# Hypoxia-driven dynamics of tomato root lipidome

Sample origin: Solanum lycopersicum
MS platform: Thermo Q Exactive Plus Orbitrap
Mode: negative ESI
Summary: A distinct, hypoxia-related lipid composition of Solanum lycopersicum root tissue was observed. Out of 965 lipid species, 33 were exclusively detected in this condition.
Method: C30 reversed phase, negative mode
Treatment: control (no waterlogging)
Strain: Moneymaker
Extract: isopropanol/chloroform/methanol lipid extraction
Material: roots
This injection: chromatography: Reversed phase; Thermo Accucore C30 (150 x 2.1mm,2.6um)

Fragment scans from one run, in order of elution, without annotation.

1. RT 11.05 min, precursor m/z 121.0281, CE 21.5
very strong (>50%):
121.0282
strong (20-50%):
70.8417
medium (5-20%):
53.8003
weak (<5%):
57.4629,67.3413,69.9716,77.2054,92.7412,100.8156,117.3106

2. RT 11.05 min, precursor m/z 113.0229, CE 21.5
very strong (>50%):
68.9942

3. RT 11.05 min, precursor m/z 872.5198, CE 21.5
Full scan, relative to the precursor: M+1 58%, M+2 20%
very strong (>50%):
158.9743
strong (20-50%):
115.9193
medium (5-20%):
100.9321

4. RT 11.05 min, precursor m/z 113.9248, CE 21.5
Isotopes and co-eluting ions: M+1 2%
very strong (>50%):
68.9942,69.9976,113.9249
strong (20-50%):
69.9258
medium (5-20%):
97.9298
weak (<5%):
58.0710,100.0076,103.0296,110.1263

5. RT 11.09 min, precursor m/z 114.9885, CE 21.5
very strong (>50%):
99.9243
strong (20-50%):
68.9942
medium (5-20%):
97.9297
weak (<5%):
54.0815,100.0265

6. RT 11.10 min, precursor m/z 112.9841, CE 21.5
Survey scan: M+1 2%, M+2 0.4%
very strong (>50%):
68.9942
medium (5-20%):
112.9842

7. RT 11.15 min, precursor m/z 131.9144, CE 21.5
very strong (>50%):
115.9193
strong (20-50%):
99.9243
weak (<5%):
69.5322,97.2640,100.9321

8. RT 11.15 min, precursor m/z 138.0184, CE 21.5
very strong (>50%):
138.0184
medium (5-20%):
59.1595,71.1083,71.1120,108.0203
weak (<5%):
102.3784

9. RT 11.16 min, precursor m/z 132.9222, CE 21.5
very strong (>50%):
115.9193
strong (20-50%):
132.9222
medium (5-20%):
100.9320,116.9196

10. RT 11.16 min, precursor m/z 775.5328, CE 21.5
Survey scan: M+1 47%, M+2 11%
very strong (>50%):
61.9868
medium (5-20%):
715.5134
weak (<5%):
71.1054

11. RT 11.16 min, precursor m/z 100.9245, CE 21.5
very strong (>50%):
100.9245,100.9321
strong (20-50%):
99.9243
weak (<5%):
100.8959,100.9024

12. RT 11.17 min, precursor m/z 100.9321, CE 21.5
very strong (>50%):
100.9321
weak (<5%):
83.9291

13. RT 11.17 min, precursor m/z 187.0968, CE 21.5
very strong (>50%):
187.0965
strong (20-50%):
125.0959
medium (5-20%):
62.0436,99.9242,113.9248,115.9192,130.0674,142.9273,158.8921,159.8928

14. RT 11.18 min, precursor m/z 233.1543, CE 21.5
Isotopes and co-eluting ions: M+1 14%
very strong (>50%):
233.1543
weak (<5%):
56.9234,71.1047,83.0486,131.9471,188.9422

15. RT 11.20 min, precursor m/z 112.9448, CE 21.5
very strong (>50%):
68.9942

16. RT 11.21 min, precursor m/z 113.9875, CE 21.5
very strong (>50%):
68.9942,69.9976
medium (5-20%):
97.9297,113.9875
weak (<5%):
59.0485

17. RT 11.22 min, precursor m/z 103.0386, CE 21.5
very strong (>50%):
57.0330,100.9244
strong (20-50%):
59.0487,103.0384
medium (5-20%):
77.0730

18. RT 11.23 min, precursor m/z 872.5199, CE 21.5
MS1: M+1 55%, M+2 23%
very strong (>50%):
158.9744
strong (20-50%):
115.9193
medium (5-20%):
100.9321

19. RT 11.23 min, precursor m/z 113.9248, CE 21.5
very strong (>50%):
68.9942,69.9976,113.9248
medium (5-20%):
97.9297

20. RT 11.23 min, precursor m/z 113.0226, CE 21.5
very strong (>50%):
68.9942

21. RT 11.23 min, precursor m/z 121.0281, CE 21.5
very strong (>50%):
121.0281
medium (5-20%):
71.1066,71.1079,71.1116
weak (<5%):
50.6463,72.2938,76.3838,85.0895,94.0283

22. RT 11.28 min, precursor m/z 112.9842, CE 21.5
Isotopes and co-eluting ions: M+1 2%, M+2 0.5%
very strong (>50%):
68.9942
medium (5-20%):
112.9842

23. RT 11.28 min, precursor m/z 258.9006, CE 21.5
very strong (>50%):
200.8583
medium (5-20%):
71.1038,71.1097,71.1131,186.5514
weak (<5%):
53.4683,70.7974,76.2632,83.9395,86.6982,87.3232,95.8246,135.2587

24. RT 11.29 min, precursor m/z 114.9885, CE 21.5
very strong (>50%):
99.9243
strong (20-50%):
68.9943
medium (5-20%):
97.9299,114.9883
weak (<5%):
83.9303

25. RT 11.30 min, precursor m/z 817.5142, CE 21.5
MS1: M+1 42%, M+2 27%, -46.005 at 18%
very strong (>50%):
817.5146
weak (<5%):
87.0017,235.2891,257.9052,313.2734,380.1176,549.9141

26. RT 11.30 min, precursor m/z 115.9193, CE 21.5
very strong (>50%):
115.9193
medium (5-20%):
99.9243

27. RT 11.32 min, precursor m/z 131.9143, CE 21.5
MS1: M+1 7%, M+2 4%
very strong (>50%):
115.9193
strong (20-50%):
99.9243
weak (<5%):
70.9306,70.9348,100.9324

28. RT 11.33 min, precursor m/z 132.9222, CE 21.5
very strong (>50%):
115.9193
medium (5-20%):
132.9221
weak (<5%):
100.9320,116.9194

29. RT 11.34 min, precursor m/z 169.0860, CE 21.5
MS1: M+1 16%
very strong (>50%):
125.0957
strong (20-50%):
169.0858
medium (5-20%):
52.9968,61.9821,71.0985,104.8672

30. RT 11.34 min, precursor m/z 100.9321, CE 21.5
very strong (>50%):
100.9321
weak (<5%):
56.9771,71.1040

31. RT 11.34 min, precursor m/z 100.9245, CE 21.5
very strong (>50%):
100.9245
medium (5-20%):
69.9298
weak (<5%):
83.9293

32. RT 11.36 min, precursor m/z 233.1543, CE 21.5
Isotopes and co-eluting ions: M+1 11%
very strong (>50%):
233.1543
weak (<5%):
83.0485,92.0648,98.0580,166.1093,188.9416,201.9404

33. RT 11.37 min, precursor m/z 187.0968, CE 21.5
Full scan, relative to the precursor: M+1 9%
very strong (>50%):
125.0960,187.0968
strong (20-50%):
99.9241,113.9248,143.8976,158.8919,159.8926
medium (5-20%):
97.0935,97.9297,98.9379,100.8547,115.9198,142.8966,178.8887

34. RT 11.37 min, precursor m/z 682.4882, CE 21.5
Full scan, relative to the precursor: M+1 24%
very strong (>50%):
112.9841
medium (5-20%):
68.9941,218.9023
weak (<5%):
334.8419,358.2152,617.1552

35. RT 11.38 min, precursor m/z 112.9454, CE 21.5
very strong (>50%):
68.9942

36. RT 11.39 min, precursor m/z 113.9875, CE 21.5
very strong (>50%):
68.9942,69.9976
medium (5-20%):
97.9299,113.9877
weak (<5%):
59.0487

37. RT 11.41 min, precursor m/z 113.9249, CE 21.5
very strong (>50%):
68.9942,69.9976,113.9249
medium (5-20%):
97.9300
weak (<5%):
57.0330

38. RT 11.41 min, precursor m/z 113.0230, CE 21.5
very strong (>50%):
68.9942

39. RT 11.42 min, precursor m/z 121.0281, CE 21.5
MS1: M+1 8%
very strong (>50%):
69.4933,121.0281
weak (<5%):
62.9029,64.4449,64.5481,97.2640

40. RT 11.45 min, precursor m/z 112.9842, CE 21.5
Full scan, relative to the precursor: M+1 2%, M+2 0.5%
very strong (>50%):
68.9942
medium (5-20%):
112.9842

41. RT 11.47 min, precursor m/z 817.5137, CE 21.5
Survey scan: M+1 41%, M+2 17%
very strong (>50%):
817.5147
medium (5-20%):
71.1112,90.8378
weak (<5%):
90.8327,106.2730,127.5281,362.3433,378.5341,437.7022

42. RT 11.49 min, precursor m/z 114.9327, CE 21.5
very strong (>50%):
68.9942,99.9243,114.9327
medium (5-20%):
58.0410

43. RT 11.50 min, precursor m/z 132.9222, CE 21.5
very strong (>50%):
115.9193
strong (20-50%):
132.9222
medium (5-20%):
100.9322
weak (<5%):
116.9196

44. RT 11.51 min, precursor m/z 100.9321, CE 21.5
very strong (>50%):
100.9321
medium (5-20%):
71.0965,71.1009
weak (<5%):
57.0331,90.9555,97.9044

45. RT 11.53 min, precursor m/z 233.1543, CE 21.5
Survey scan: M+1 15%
very strong (>50%):
233.1544
weak (<5%):
60.0705,74.8876,188.9415

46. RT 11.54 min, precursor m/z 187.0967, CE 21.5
very strong (>50%):
187.0967
strong (20-50%):
125.0960
medium (5-20%):
113.9247,142.8970,143.8975,158.8921,159.8928

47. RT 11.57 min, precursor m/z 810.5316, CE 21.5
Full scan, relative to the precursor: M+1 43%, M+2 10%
very strong (>50%):
112.9842,279.2327,810.5285
medium (5-20%):
68.9941,219.2017
weak (<5%):
65.8817,90.0614,124.1543,126.9943,219.1824,246.7477,336.7372,461.7807,548.3011,748.6220

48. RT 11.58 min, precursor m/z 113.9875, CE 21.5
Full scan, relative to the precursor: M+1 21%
very strong (>50%):
68.9942,69.9976
medium (5-20%):
97.9298,113.9875
weak (<5%):
65.9472

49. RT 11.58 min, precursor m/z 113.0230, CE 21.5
very strong (>50%):
68.9942

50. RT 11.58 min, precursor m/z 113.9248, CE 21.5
very strong (>50%):
68.9942,69.9976,113.9249
medium (5-20%):
97.9298

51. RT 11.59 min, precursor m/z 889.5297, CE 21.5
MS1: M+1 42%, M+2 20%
very strong (>50%):
112.9842
medium (5-20%):
68.9942
weak (<5%):
219.1614,482.8521

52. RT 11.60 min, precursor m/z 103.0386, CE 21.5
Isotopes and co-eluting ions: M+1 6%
very strong (>50%):
57.0330
strong (20-50%):
100.9242,103.0387
medium (5-20%):
59.0485,100.9348

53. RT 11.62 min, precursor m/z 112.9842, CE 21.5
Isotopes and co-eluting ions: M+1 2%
very strong (>50%):
68.9942
medium (5-20%):
112.9842

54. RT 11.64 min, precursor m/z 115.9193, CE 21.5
very strong (>50%):
115.9193
medium (5-20%):
99.9243
weak (<5%):
64.0124

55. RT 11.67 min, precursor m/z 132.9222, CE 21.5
very strong (>50%):
115.9193
strong (20-50%):
132.9220
weak (<5%):
59.8987,100.9318,116.9193

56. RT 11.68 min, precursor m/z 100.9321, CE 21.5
very strong (>50%):
100.9321
medium (5-20%):
71.0958,71.1004

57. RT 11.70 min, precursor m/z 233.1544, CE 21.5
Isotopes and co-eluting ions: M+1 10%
very strong (>50%):
233.1544
medium (5-20%):
70.1029
weak (<5%):
158.9513,188.9416

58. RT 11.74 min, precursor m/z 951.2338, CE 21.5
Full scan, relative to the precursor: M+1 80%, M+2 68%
very strong (>50%):
91.0206,165.0399
strong (20-50%):
223.0282,239.0594
medium (5-20%):
149.9360,193.9262,297.0480,313.0804,876.3107
weak (<5%):
147.9197

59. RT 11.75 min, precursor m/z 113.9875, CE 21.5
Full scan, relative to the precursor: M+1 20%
very strong (>50%):
68.9942,69.9976
medium (5-20%):
62.9184,87.8668,109.0561,113.9877

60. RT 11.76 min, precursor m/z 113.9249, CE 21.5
very strong (>50%):
68.9942,69.9976,113.9250
medium (5-20%):
55.9135,68.0501,96.9965,103.9042

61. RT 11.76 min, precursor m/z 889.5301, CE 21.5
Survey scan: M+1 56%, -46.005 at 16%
very strong (>50%):
112.9842
medium (5-20%):
68.9942
weak (<5%):
72.0163,117.1115,243.9622,285.6868,406.3342,606.3188,857.6089

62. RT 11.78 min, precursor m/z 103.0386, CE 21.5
very strong (>50%):
57.0331,103.0384
strong (20-50%):
59.0486,100.9250

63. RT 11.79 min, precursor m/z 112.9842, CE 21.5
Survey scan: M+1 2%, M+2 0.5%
very strong (>50%):
68.9942
medium (5-20%):
112.9842

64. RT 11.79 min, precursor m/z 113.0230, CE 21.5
very strong (>50%):
68.9942

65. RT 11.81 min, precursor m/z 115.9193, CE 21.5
very strong (>50%):
115.9193
medium (5-20%):
99.9244

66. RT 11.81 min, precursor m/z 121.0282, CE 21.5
very strong (>50%):
121.0282
strong (20-50%):
71.1085
medium (5-20%):
59.3098,75.3393,101.2317,112.5843

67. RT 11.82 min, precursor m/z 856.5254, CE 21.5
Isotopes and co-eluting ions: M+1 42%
very strong (>50%):
158.9744
strong (20-50%):
115.9194
medium (5-20%):
100.9321,219.1264
weak (<5%):
112.9842,140.8985,174.1777,404.2305,556.1166,678.3130

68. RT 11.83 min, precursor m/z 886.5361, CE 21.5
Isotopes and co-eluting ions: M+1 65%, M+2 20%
very strong (>50%):
158.9745
strong (20-50%):
115.9194
medium (5-20%):
100.9321
weak (<5%):
219.0155,836.4122

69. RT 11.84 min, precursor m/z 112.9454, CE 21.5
very strong (>50%):
68.9942

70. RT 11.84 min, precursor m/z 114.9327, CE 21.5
very strong (>50%):
68.9942,99.9242,114.9327
strong (20-50%):
71.1005
medium (5-20%):
71.1047,97.9298,104.0195

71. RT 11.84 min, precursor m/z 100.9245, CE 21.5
very strong (>50%):
100.9245
weak (<5%):
70.9905,71.1048,91.9230

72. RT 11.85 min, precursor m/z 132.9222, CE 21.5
very strong (>50%):
115.9193
strong (20-50%):
132.9221
medium (5-20%):
100.9323
weak (<5%):
71.1022,116.9196

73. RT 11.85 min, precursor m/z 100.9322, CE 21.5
very strong (>50%):
100.9321
weak (<5%):
54.0520

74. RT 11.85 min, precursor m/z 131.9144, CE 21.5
very strong (>50%):
115.9194
medium (5-20%):
71.1070,71.1110,99.9242
weak (<5%):
50.5868,52.4458,57.8435,71.7741,72.1882,85.0185,116.6616,120.5645
